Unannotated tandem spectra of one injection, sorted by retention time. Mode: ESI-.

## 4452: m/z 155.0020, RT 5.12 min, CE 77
54.5647:91 56.4859:100 58.2418:99 81.7073:92 117.4718:87

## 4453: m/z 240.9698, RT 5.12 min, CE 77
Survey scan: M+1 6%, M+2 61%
52.2763:11 59.0139:100 63.5603:11 70.5829:10 150.6000:11

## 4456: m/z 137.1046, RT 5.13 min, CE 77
90.0958:1 137.1048:100

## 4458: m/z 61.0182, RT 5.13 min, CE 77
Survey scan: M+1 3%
61.0182:100

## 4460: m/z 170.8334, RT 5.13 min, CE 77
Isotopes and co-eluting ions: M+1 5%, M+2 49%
84.9454:8 154.0691:32 170.8334:100

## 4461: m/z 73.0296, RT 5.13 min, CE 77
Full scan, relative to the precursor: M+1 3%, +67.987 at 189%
73.0296:100

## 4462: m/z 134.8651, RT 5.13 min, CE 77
41.9046:2 90.0501:2 99.9261:2 134.8656:100

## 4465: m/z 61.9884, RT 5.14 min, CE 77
45.9935:7 61.9885:100

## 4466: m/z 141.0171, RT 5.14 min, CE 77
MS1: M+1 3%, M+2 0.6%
59.0140:100

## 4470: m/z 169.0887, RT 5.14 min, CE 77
72.0094:51 152.0622:100 169.0897:76

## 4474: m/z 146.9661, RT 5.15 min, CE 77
45.9936:4 61.9885:100

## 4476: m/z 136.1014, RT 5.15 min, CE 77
55.0330:2 68.4844:2 136.1012:100

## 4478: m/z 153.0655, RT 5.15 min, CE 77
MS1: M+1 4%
40.0118:57 104.9278:57 109.0300:100 109.0767:66

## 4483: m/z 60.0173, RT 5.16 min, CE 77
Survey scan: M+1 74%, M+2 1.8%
60.0173:100

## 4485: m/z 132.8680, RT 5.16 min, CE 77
65.0147:4 91.5510:2 92.1227:2 106.7659:2 132.8681:100

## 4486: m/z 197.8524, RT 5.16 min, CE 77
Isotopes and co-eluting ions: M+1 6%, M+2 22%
45.9936:5 57.0033:3 61.9884:100 128.8573:3 139.8404:3 180.2047:3 197.8528:4

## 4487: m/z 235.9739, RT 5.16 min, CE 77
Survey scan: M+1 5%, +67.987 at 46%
59.0140:100 177.0922:9 191.8848:8 216.1365:11

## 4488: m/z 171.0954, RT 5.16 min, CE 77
45.9375:33 60.9399:33 154.0693:100 171.0968:75

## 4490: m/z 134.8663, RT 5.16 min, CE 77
134.8656:100 134.8944:6 135.0980:3

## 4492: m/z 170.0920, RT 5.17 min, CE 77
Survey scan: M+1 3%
72.0093:44 97.0756:5 109.0758:5 153.0656:100 170.0921:76

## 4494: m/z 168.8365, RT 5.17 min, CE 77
72.0095:29 108.0724:17 152.0627:43 161.0719:16 168.8364:100

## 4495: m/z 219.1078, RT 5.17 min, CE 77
59.0140:6 85.9141:2 137.1048:100 155.0511:2 184.9353:2

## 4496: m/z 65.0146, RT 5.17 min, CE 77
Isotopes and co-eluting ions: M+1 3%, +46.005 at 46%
44.5699:3 65.0146:100

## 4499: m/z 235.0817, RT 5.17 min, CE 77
59.0139:64 137.1048:100 159.9153:8 225.9097:7

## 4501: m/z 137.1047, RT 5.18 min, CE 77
46.0017:1 90.0959:1 137.1048:100

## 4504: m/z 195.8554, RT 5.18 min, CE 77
61.9885:100 67.7567:3 67.7623:3 71.3920:3

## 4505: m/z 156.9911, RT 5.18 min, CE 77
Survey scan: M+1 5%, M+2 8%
59.0138:100 112.9224:10

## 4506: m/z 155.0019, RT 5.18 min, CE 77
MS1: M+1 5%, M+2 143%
46.3725:89 54.0488:87 54.8820:89 56.5112:88 68.8258:92 72.8858:100 79.7389:96 101.5517:94 128.6124:98

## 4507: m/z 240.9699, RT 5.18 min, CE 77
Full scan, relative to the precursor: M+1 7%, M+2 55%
57.3858:10 59.0139:100

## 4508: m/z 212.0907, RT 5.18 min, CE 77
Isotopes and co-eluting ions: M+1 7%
60.2755:7 97.4788:7 120.0033:7 130.0878:100

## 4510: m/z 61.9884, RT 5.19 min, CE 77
45.9935:7 61.9885:100

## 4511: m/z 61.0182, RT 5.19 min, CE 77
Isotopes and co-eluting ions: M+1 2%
61.0182:100

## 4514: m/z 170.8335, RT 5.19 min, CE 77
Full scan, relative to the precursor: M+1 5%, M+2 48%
97.9066:8 154.0696:13 165.9886:8 170.8336:100

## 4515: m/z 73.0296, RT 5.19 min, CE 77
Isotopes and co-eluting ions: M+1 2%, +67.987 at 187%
72.9933:5 73.0296:100

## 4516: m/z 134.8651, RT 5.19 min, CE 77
78.9333:2 134.8656:100

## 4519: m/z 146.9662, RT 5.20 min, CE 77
45.9936:4 61.9885:100

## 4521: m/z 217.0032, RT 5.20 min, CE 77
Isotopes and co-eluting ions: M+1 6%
59.0139:100 174.9928:23 175.0120:7 187.1968:6 217.0047:10

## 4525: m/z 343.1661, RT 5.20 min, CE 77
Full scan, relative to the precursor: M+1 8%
80.9511:59 106.8400:67 133.5613:60 137.1054:100 145.5609:80 152.7010:68 159.4677:59 183.7389:81 201.2658:61

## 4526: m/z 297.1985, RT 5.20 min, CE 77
54.5249:4 61.6879:4 137.1048:100

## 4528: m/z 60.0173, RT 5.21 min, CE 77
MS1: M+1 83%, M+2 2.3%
60.0173:100

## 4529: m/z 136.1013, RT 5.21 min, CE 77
114.2800:2 123.5331:2 136.1012:100

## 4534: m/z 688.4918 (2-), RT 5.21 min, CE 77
168.6027:3 196.0379:3 199.1071:2 253.2174:100 255.2328:40 281.2487:6 894.0327:3

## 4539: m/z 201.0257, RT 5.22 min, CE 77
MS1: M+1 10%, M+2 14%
48.0770:2 59.0139:100 157.0361:8 201.0258:5

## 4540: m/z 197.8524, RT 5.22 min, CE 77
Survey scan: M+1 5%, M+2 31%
61.9885:100 86.1231:3 130.0878:3 197.8520:3

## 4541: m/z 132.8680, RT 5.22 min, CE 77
41.1762:2 43.7027:2 45.3467:2 49.1172:2 55.3851:2 60.3912:2 104.2641:2 132.8680:100

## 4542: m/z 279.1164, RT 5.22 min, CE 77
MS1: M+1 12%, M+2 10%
52.0286:10 59.0140:12 74.9895:10 137.1046:100

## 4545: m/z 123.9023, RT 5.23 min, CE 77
49.9401:8 59.8083:9 60.7899:7 123.9024:100

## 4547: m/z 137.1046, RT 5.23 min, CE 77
46.0016:1 90.0962:1 137.1048:100

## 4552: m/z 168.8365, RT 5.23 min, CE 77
66.9631:12 95.0557:14 98.1173:12 152.0628:25 168.8367:100

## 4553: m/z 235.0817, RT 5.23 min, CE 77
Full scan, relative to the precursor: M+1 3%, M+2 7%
56.1434:6 59.0139:62 66.7072:7 76.4966:8 99.2575:7 101.1963:7 137.1048:100 195.3740:7

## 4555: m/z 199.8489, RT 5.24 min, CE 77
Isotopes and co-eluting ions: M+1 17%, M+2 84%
61.9885:100 65.9283:4 92.1254:4 123.0057:4

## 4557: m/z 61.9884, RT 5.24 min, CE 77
45.9936:7 61.9885:100

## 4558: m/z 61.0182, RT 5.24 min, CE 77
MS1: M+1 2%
61.0182:100

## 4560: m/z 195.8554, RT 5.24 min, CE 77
54.3611:4 61.9884:100 77.5876:4 195.8557:4

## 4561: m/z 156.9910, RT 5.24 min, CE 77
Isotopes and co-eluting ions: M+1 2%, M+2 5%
59.0139:100 112.9234:18 127.0083:8

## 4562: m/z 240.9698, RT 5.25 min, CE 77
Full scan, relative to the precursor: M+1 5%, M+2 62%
55.5511:7 59.0139:100 62.1185:8 66.3603:8 164.2125:7

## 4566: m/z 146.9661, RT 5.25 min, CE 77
45.9935:3 61.9885:100

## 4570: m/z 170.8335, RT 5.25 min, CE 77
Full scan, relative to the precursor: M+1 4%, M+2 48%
96.0243:8 154.0688:10 166.0478:8 170.8336:100

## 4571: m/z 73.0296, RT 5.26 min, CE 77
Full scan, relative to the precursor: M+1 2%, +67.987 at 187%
73.0296:100

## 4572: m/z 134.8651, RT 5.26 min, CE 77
49.4907:2 65.8229:2 86.3161:2 134.8656:100

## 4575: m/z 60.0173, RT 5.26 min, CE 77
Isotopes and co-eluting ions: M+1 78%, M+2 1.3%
60.0173:100

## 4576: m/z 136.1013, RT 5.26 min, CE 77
55.2320:2 61.7574:2 70.6037:2 70.6699:2 92.1927:1 119.6553:2 136.1013:100

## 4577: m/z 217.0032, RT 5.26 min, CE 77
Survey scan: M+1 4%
59.0139:100 92.9142:6 174.9919:27 217.0032:8

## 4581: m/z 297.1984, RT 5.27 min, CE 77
51.3996:5 53.8865:4 79.5537:5 94.1574:4 97.2629:4 108.2890:4 137.1047:100 239.0213:5

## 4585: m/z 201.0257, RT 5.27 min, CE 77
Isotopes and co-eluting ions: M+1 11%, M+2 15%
59.0139:100 61.9886:4 157.0363:5 159.0160:2 201.0266:6

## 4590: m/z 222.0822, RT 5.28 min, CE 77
61.9885:100 117.9175:5 123.9024:56 140.8405:6

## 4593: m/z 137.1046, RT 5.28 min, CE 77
90.0959:1 137.1048:100

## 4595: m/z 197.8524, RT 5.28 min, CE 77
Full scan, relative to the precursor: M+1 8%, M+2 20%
45.9936:4 61.9885:100 66.9295:3 130.0875:4 148.1767:3 197.8525:3

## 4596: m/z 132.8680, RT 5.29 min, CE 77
56.0631:2 102.8437:2 111.3180:2 121.2647:2 124.7966:2 132.8680:100

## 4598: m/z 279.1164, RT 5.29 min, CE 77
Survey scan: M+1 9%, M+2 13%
59.0139:14 137.1049:100 279.1166:11

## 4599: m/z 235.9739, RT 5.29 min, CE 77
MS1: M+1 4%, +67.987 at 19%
52.3545:11 53.2245:11 59.0139:100 93.8040:13 99.3881:10 150.7229:12 165.7351:11

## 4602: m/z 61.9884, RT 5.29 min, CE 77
45.9935:6 61.9885:100

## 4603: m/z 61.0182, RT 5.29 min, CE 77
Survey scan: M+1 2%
61.0182:100

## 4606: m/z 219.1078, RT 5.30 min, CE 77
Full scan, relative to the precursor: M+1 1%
51.4676:3 59.0140:4 70.6430:3 79.7704:3 121.5259:2 137.1047:100

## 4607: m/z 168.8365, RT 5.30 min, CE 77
52.6362:13 96.2495:14 107.0245:13 108.4943:14 119.4215:13 137.7462:13 152.0625:17 168.8364:100

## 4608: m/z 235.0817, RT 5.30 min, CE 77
59.0139:56 137.1045:100 198.8387:9

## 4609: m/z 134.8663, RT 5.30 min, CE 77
128.0139:2 134.8656:100

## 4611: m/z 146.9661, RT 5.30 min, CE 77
45.9935:3 61.9885:100

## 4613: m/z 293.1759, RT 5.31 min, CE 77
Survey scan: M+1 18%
71.0138:6 96.9602:4 192.1167:5 220.1471:47 221.1548:100 236.1055:53

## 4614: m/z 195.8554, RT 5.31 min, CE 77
45.9936:4 59.9299:3 61.9884:100 154.1601:3 161.1857:3 195.8539:4

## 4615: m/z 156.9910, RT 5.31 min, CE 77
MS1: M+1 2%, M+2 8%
59.0139:100 79.0310:7 112.9226:10

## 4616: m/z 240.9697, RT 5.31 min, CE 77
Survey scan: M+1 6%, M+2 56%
59.0139:100 86.0387:6

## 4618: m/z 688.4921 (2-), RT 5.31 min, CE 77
169.0120:3 189.8585:3 203.7329:4 207.4975:3 253.2174:100 255.2325:38 281.2472:4 450.1243:3

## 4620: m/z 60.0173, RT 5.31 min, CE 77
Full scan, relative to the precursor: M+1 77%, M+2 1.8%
60.0173:100

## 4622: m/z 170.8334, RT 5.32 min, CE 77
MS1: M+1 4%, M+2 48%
48.2785:7 58.5639:8 164.8928:7 170.8335:100

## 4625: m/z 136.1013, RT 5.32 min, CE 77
45.7515:3 56.3027:3 73.0000:3 136.1013:100

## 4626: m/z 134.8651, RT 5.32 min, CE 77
48.1821:2 49.2116:2 55.4861:2 134.8656:100

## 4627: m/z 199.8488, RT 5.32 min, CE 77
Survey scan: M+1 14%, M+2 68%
45.9935:4 54.5342:4 56.0400:3 61.9885:100 72.8555:3 107.8036:3 151.3297:4

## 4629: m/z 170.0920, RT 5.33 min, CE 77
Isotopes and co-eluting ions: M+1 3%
72.0093:47 97.0755:8 109.0758:5 153.0654:100 170.0921:79

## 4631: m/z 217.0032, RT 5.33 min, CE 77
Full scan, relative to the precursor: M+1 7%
59.0140:100 80.9164:5 146.8855:6 174.9926:38 217.0029:6

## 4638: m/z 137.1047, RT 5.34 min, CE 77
46.0016:1 90.0957:1 137.1048:100

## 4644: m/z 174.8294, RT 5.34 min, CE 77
44.4034:18 53.7230:18 67.8748:18 79.2803:18 106.4804:18 174.8280:100

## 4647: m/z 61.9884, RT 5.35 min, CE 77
45.9935:7 61.9885:100

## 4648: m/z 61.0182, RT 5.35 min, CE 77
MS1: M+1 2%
61.0182:100

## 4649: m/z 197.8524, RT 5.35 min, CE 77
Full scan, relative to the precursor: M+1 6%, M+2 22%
45.9936:3 61.9885:100 77.9690:2 129.9547:2 197.8530:4

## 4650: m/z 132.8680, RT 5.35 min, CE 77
70.5885:2 132.8681:100

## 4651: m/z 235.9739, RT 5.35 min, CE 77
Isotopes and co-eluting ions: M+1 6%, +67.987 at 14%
59.0140:100 76.8274:8 77.3880:8 143.6892:9 192.1162:12

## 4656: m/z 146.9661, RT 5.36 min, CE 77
45.9936:3 61.9885:100

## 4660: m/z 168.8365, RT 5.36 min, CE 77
52.6579:10 72.7650:12 82.3277:10 84.2873:9 120.7243:9 134.9522:8 168.8368:100

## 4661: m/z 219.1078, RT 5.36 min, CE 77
58.4493:5 59.0141:7 78.3379:6 119.7089:4 137.1049:100

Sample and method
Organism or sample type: Escherichia coli
Mass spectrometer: Thermo Orbitrap Exploris 240
Dose: 4x MIC
Material: bacterial cell pellet
Strain: clinical isolate
Time: 0 h
Project: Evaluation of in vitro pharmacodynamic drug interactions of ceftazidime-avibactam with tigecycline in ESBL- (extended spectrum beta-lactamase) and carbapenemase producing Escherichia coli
